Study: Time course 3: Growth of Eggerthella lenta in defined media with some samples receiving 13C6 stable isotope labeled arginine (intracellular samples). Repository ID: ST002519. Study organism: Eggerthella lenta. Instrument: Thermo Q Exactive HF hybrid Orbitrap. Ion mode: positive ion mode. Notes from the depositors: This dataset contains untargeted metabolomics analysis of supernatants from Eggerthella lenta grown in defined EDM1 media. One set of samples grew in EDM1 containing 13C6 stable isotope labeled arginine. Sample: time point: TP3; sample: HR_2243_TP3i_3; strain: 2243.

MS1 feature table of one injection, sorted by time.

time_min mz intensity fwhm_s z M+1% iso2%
4.05 144.989 6.0e4 12 - - -
4.05 232.114 4.5e4 6 - - -
4.06 98.512 6.8e5 7 - - -
4.06 162.058 1.9e5 37 - - -
4.06 182.976 1.6e5 23 - - -
4.06 184.990 8.6e4 4 - - -
4.07 77.039 5.6e5 6 - - -
4.07 214.109 3.5e5 18 - - -
4.07 99.969 5.3e4 13 - - -
4.07 183.001 5.2e4 13 - - -
4.07 144.975 4.5e4 7 - - -
4.08 214.116 1.2e5 26 - - -
4.09 142.086 7.5e5 245 - - -
4.09 198.177 2.6e5 6 - - -
4.09 114.935 5.2e4 2 - - -
4.10 184.134 5.6e4 11 - - -
4.10 438.379 5.5e4 22 - - -
4.10 244.867 5.0e4 7 - - -
4.10 206.067 4.9e4 57 - - -
4.13 196.180 2.1e5 60 - - -
4.13 142.004 1.8e5 25 - - -
4.14 196.150 6.1e4 11 - - -
4.14 260.259 6.1e4 10 - - -
4.14 228.008 4.9e4 6 - - -
4.17 144.102 7.5e5 259 - - -
4.17 60.045 5.2e5 20 - - -
4.17 114.128 2.5e5 28 - - -
4.17 166.098 1.5e5 79 - - -
4.17 257.933 1.2e5 9 - - -
4.17 99.014 5.8e4 8 - - -
4.18 77.039 6.1e5 4 - - -
4.18 198.177 3.0e5 17 - - -
4.18 214.030 2.9e5 10 - - -
4.18 321.810 1.1e5 9 - - -
4.18 214.977 8.3e4 5 - - -
4.18 338.342 6.3e4 29 - - -
4.19 98.512 7.7e5 6 - - -
4.19 239.176 6.0e5 8 1 11 -
4.19 152.093 4.3e5 6 - - -
4.19 151.090 7.6e4 5 - - -
4.19 233.122 6.0e4 21 - - -
4.19 247.040 4.8e4 4 - - -
4.19 141.103 4.5e4 4 - - -
4.22 141.991 6.7e4 3 - - -
4.22 398.755 6.1e4 8 - - -
4.22 333.211 5.8e4 22 - - -
4.22 220.904 5.8e4 8 - - -
4.22 141.970 5.3e4 5 - - -
4.23 69.045 4.4e5 4 - - -
4.23 175.879 2.7e5 8 - - -
4.23 278.186 4.5e4 5 - - -
4.24 214.147 2.8e5 23 1 13 -
4.24 177.877 2.8e5 8 - - -
4.24 214.910 8.6e4 8 - - -
4.25 98.512 7.4e5 3 - - -
4.25 77.039 6.0e5 4 - - -
4.25 362.836 2.5e5 10 1 18 107
4.25 333.201 1.6e5 18 - - -
4.25 259.930 1.4e5 9 - - -
4.25 197.168 1.1e5 15 - - -
4.25 323.808 9.7e4 10 - - -
4.25 196.220 7.1e4 24 - - -
4.25 99.013 5.3e4 5 - - -
4.25 60.058 5.2e4 10 - - -
4.25 371.316 5.0e4 15 - - -
4.25 339.821 5.0e4 8 - - -
4.25 96.081 4.4e4 13 - - -
4.27 196.180 2.2e5 29 - - -
4.27 196.184 1.0e5 54 - - -
4.27 239.149 8.9e4 29 - - -
4.27 140.967 6.9e4 7 - - -
4.27 178.159 6.7e4 13 - - -
4.27 315.265 6.5e4 9 - - -
4.27 182.968 5.4e4 12 - - -
4.27 232.113 4.6e4 7 - - -
4.28 98.512 7.4e5 3 - - -
4.28 196.151 7.6e4 7 - - -
4.28 151.097 6.0e4 24 - - -
4.28 106.050 5.6e4 20 - - -
4.28 125.090 5.3e4 10 - - -
4.28 210.185 4.7e4 15 - - -
4.29 130.086 7.7e5 7 1 7 -
4.29 182.976 1.7e5 20 - - -
4.29 214.121 1.1e5 13 - - -
4.29 214.055 5.8e4 10 - - -
4.29 196.159 2.3e5 181 - - -
4.29 385.124 1.2e5 18 - - -
4.29 313.143 5.4e4 46 - - -
4.29 141.969 5.3e4 3 - - -
4.30 141.952 2.1e5 32 - - -
4.30 214.060 9.8e4 4 - - -
4.30 196.187 5.5e4 3 - - -
4.31 213.208 9.5e4 6 - - -
4.31 214.977 9.5e4 5 - - -
4.31 208.170 5.1e4 39 - - -
4.32 196.153 7.7e4 8 - - -
4.32 132.066 4.5e4 14 - - -
4.33 183.031 6.5e4 24 - - -
4.33 438.379 5.3e4 21 - - -
4.33 139.075 4.6e4 12 - - -
4.34 140.966 4.9e4 5 - - -
4.34 182.938 4.7e4 7 - - -
4.34 60.057 4.5e4 3 - - -
4.36 152.071 9.6e4 8 - - -
4.37 60.045 5.0e5 7 - - -
4.37 97.972 5.3e4 13 - - -
4.37 260.151 4.5e4 3 - - -
4.39 215.104 1.2e5 20 - - -
4.39 198.196 1.0e5 36 - - -
4.39 332.912 9.8e4 49 - - -
4.39 237.232 9.8e4 11 - - -
4.39 99.014 7.2e4 11 - - -
4.39 140.967 6.1e4 13 - - -
4.39 245.114 5.3e4 17 - - -
4.39 309.895 4.7e4 26 - - -
4.39 466.176 4.4e4 2 - - -
4.40 214.064 1.6e5 9 - - -
4.40 115.964 9.6e4 33 - - -
4.40 104.107 8.4e4 7 - - -
4.40 124.076 8.0e4 8 - - -
4.40 183.001 6.7e4 3 - - -
4.40 300.202 5.9e4 50 - - -
4.40 164.107 5.7e4 41 - - -
4.40 218.091 4.7e4 11 - - -
4.41 214.119 9.3e4 7 - - -
4.41 60.058 6.2e4 7 - - -
4.41 214.135 4.6e4 5 - - -
4.42 183.985 1.3e5 17 - - -
4.43 99.055 5.2e4 14 - - -
4.44 165.102 1.6e5 9 - - -
4.44 111.055 1.3e5 58 - - -
4.44 183.032 6.5e4 12 - - -
4.44 294.861 6.2e4 7 - - -
4.44 431.824 5.9e4 34 - - -
4.44 227.175 5.0e4 13 - - -
4.45 441.788 1.8e5 9 2 70 -
4.45 145.979 5.6e4 9 - - -
4.47 303.904 1.1e5 49 - - -
4.47 114.964 9.0e4 21 - - -
4.47 183.002 5.9e4 7 - - -
4.49 61.040 4.8e5 4 - - -
4.49 100.932 3.1e5 19 - - -
4.49 214.030 2.7e5 4 - - -
4.49 214.145 2.5e5 5 - - -
4.49 101.107 2.4e5 62 - - -
4.49 264.873 2.1e5 55 - - -
4.49 195.186 7.6e4 33 - - -
4.49 197.001 7.2e4 17 - - -
4.49 434.822 7.0e4 5 - - -
4.49 70.942 6.9e4 14 - - -
4.49 213.207 6.9e4 5 - - -
4.49 218.154 5.9e4 42 - - -
4.49 328.893 5.4e4 32 - - -
4.49 60.045 5.0e5 7 - - -
4.49 110.020 3.6e5 38 - - -
4.49 214.070 3.2e5 3 - - -
4.49 182.993 2.1e5 36 - - -
4.49 96.972 2.1e5 60 - - -
4.49 214.112 2.1e5 2 - - -
4.49 182.976 2.1e5 13 - - -
4.49 392.793 1.3e5 43 - - -
4.49 158.949 1.3e5 33 - - -
4.49 214.060 1.1e5 10 - - -
4.49 118.943 8.7e4 42 - - -
4.49 182.998 8.7e4 25 - - -
4.49 196.152 7.9e4 17 - - -
4.49 120.056 7.6e4 3 - - -
4.49 182.970 7.5e4 14 - - -
4.49 290.269 6.7e4 16 - - -
4.49 181.170 6.2e4 7 - - -
4.49 182.938 5.8e4 4 - - -
4.49 223.054 5.1e4 8 - - -
4.49 258.886 5.0e4 32 - - -
4.50 197.169 7.5e4 9 - - -
4.50 99.948 6.1e4 45 - - -
4.50 277.860 6.0e4 18 - - -
4.50 193.106 4.8e4 21 - - -
4.51 111.968 2.3e5 62 - - -
4.51 136.062 1.8e5 10 - - -
4.51 197.168 1.1e5 13 - - -
4.52 226.090 1.2e5 7 - - -
4.52 182.940 7.2e4 37 - - -
4.52 141.970 5.7e4 8 - - -
4.52 100.039 5.4e4 11 - - -
4.52 214.140 4.7e4 5 - - -
4.55 214.112 2.3e5 15 - - -
4.55 314.014 5.0e4 5 - - -
4.56 214.064 1.2e5 9 - - -
4.56 60.058 6.7e4 7 - - -
4.59 105.070 1.5e5 3 - - -
4.59 214.977 9.3e4 14 - - -
4.59 99.014 7.7e4 8 - - -
4.59 197.001 7.4e4 7 - - -
4.59 196.120 7.0e4 25 - - -
4.59 60.058 6.7e4 3 - - -
4.59 117.139 5.6e4 31 - - -
4.59 432.823 4.9e4 39 - - -
4.60 217.098 8.4e4 49 - - -
4.60 214.126 7.4e4 8 - - -
4.61 140.967 6.3e4 6 - - -
